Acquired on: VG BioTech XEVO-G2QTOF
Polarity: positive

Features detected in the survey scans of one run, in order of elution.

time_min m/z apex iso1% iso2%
7.43 178.058 1.9e2 - -
7.43 186.957 1.8e2 - -
7.43 186.978 1.7e2 - -
7.43 128.949 1.2e2 - -
7.45 153.125 2.2e2 - -
7.45 224.170 2.1e2 - -
7.45 171.152 1.2e2 - -
7.46 253.219 2.1e2 - -
7.46 295.230 1.7e2 - -
7.46 199.173 1.4e2 - -
7.46 130.052 1.2e2 - -
7.46 245.077 1.4e2 - -
7.47 251.200 2.6e2 - -
7.47 112.518 1.9e2 - -
7.47 130.048 1.6e2 - -
7.47 151.038 1.2e2 - -
7.48 1120.108 1.7e2 - -
7.48 1131.851 1.4e2 - -
7.48 195.992 1.4e2 - -
7.48 905.679 1.3e2 - -
7.48 387.182 3.3e2 - -
7.48 157.997 1.2e2 - -
7.48 1120.385 1.2e2 - -
7.48 139.985 3.1e2 - -
7.48 163.038 2.3e2 - -
7.49 269.214 1.7e2 - -
7.49 432.236 1.4e2 - -
7.49 253.222 1.2e2 - -
7.50 425.141 2.5e2 - -
7.50 113.014 1.7e2 - -
7.50 239.162 1.2e2 - -
7.50 223.983 1.2e2 - -
7.50 171.141 1.9e2 - -
7.52 197.155 1.5e2 - -
7.53 169.977 1.7e2 - -
7.53 163.044 1.3e2 - -
7.53 158.001 1.4e2 - -
7.53 186.954 1.3e2 - -
7.53 102.035 1.2e2 - -
7.53 316.285 1.2e2 - -
7.54 130.050 1.9e2 - -
7.54 295.228 1.3e2 - -
7.54 163.034 2.2e2 - -
7.54 149.930 2.0e2 - -
7.54 130.964 1.8e2 - -
7.54 94.045 1.6e2 - -
7.54 186.981 1.6e2 - -
7.54 148.062 1.6e2 - -
7.54 91.504 1.7e2 - -
7.54 143.961 1.1e2 - -
7.55 580.325 1.5e2 - -
7.55 186.984 1.3e2 - -
7.56 130.008 1.3e2 - -
7.56 111.521 3.3e2 - -
7.56 163.149 1.1e2 - -
7.57 90.506 3.5e2 - -
7.57 130.049 1.8e2 - -
7.57 113.016 1.5e2 - -
7.57 128.949 1.5e2 - -
7.58 139.986 3.6e2 - -
7.58 102.033 1.5e2 - -
7.58 184.984 3.6e2 - -
7.58 223.993 1.2e2 - -
7.58 185.153 2.3e2 - -
7.58 269.214 1.6e2 - -
7.59 156.990 2.3e2 - -
7.59 163.037 1.6e2 - -
7.59 141.986 1.4e2 - -
7.59 281.246 1.2e2 - -
7.59 186.963 1.2e2 - -
7.60 169.976 1.5e2 - -
7.60 225.184 1.2e2 - -
7.60 157.999 1.9e2 - -
7.60 165.980 1.4e2 - -
7.60 130.962 1.3e2 - -
7.61 142.120 1.7e2 - -
7.61 167.144 1.1e2 - -
7.61 151.036 1.3e2 - -
7.62 186.953 1.7e2 - -
7.62 199.169 1.5e2 - -
7.62 147.929 1.3e2 - -
7.62 188.957 1.6e2 - -
7.63 90.507 3.0e2 - -
7.63 224.162 2.5e2 - -
7.63 94.044 2.1e2 - -
7.63 131.531 1.9e2 - -
7.63 148.061 1.4e2 - -
7.63 153.126 2.4e2 - -
7.64 163.037 2.6e2 - -
7.64 128.950 1.8e2 - -
7.64 186.979 1.7e2 - -
7.64 158.964 3.1e2 - -
7.64 251.193 1.1e2 - -
7.64 225.184 1.1e2 - -
7.64 182.987 1.3e2 - -
7.65 102.033 1.1e2 - -
7.65 169.978 2.1e2 - -
7.65 153.129 1.8e2 - -
7.65 130.050 1.6e2 - -
7.65 140.992 1.3e2 - -
7.66 148.060 1.4e2 - -
7.66 281.242 1.2e2 - -
7.66 185.153 1.5e2 - -
7.66 224.167 1.7e2 - -
7.66 251.205 1.6e2 - -
7.70 195.997 1.6e2 - -
7.71 305.080 2.0e2 - -
7.71 308.608 1.7e2 - -
7.71 455.279 1.7e2 - -
7.71 560.676 1.1e2 - -
7.72 608.140 2.1e2 - -
7.72 1059.331 2.1e2 - -
7.72 281.252 1.5e2 32 -
7.72 303.573 1.1e2 - -
7.73 549.137 3.1e2 - -
7.73 556.253 2.4e2 - -
7.74 197.154 1.6e2 - -
7.74 186.983 1.5e2 - -
7.74 149.932 1.2e2 - -
7.74 346.604 1.1e2 - -
7.74 254.154 1.1e2 - -
7.75 528.217 2.7e2 - -
7.75 281.246 1.6e2 - -
7.75 326.584 1.8e2 57 -
7.76 113.016 2.2e2 - -
7.76 251.197 1.8e2 - -
7.76 195.992 1.4e2 - -
7.77 309.114 1.7e2 - -
7.77 186.981 1.6e2 - -
7.78 171.148 1.6e2 - -
7.78 148.061 1.3e2 - -
7.79 465.225 1.5e2 - -
7.79 223.987 1.3e2 - -
7.80 163.042 1.4e2 - -
7.80 182.962 1.3e2 - -
7.81 139.987 2.8e2 - -
7.81 224.170 1.8e2 - -
7.81 188.957 1.5e2 - -
7.81 169.976 1.5e2 - -
7.81 110.019 2.9e2 - -
7.81 213.184 1.6e2 - -
7.81 185.150 1.3e2 - -
7.84 186.977 2.3e2 - -
7.84 142.119 1.3e2 - -
7.85 141.987 1.2e2 - -
7.85 269.211 1.9e2 - -
7.85 190.952 1.3e2 - -
7.86 511.201 4.0e2 - -
7.86 186.984 2.3e2 - -
7.86 130.050 2.1e2 - -
7.86 186.956 1.2e2 - -
7.86 190.955 1.7e2 - -
7.86 91.502 1.5e2 - -
7.87 199.171 2.5e2 - -
7.87 269.210 1.4e2 - -
7.87 130.966 1.2e2 - -
7.87 139.989 3.6e2 - -
7.87 295.229 1.5e2 - -
7.87 147.929 1.1e2 - -
7.87 131.533 2.0e2 - -
7.88 158.961 4.0e2 - -
7.88 110.020 2.3e2 - -
7.88 128.948 1.3e2 - -
7.88 140.996 2.0e2 - -
7.88 188.955 1.1e2 - -
7.89 224.164 2.4e2 - -
7.89 213.187 2.2e2 - -
7.89 148.062 1.8e2 - -
7.89 163.039 2.3e2 - -
7.89 111.518 2.1e2 - -
7.89 190.961 1.4e2 - -
7.89 112.518 2.3e2 - -
7.89 225.182 1.2e2 - -
7.89 181.151 1.1e2 - -
7.90 91.505 1.2e2 - -
7.90 126.969 1.1e2 - -
7.90 281.248 2.9e2 - -
7.90 511.192 2.3e2 - -
7.91 181.159 1.2e2 - -
7.91 163.036 2.5e2 - -
7.91 269.213 1.7e2 - -
7.91 186.956 1.2e2 - -
7.92 251.139 1.3e2 - -
7.92 156.991 1.6e2 - -
7.93 213.183 1.8e2 - -
7.93 188.956 1.6e2 - -
7.93 142.123 1.6e2 - -
7.93 102.032 1.6e2 - -
7.93 211.171 1.6e2 - -
7.94 156.987 1.9e2 - -
7.94 279.231 1.8e2 - -
7.94 165.982 1.6e2 - -
7.94 293.213 1.4e2 - -
7.94 147.932 1.7e2 - -
7.94 153.128 1.5e2 - -
7.94 131.534 1.3e2 - -
7.94 141.985 1.2e2 - -
7.95 149.930 1.8e2 - -
7.95 110.019 2.6e2 - -
7.95 140.995 2.3e2 - -
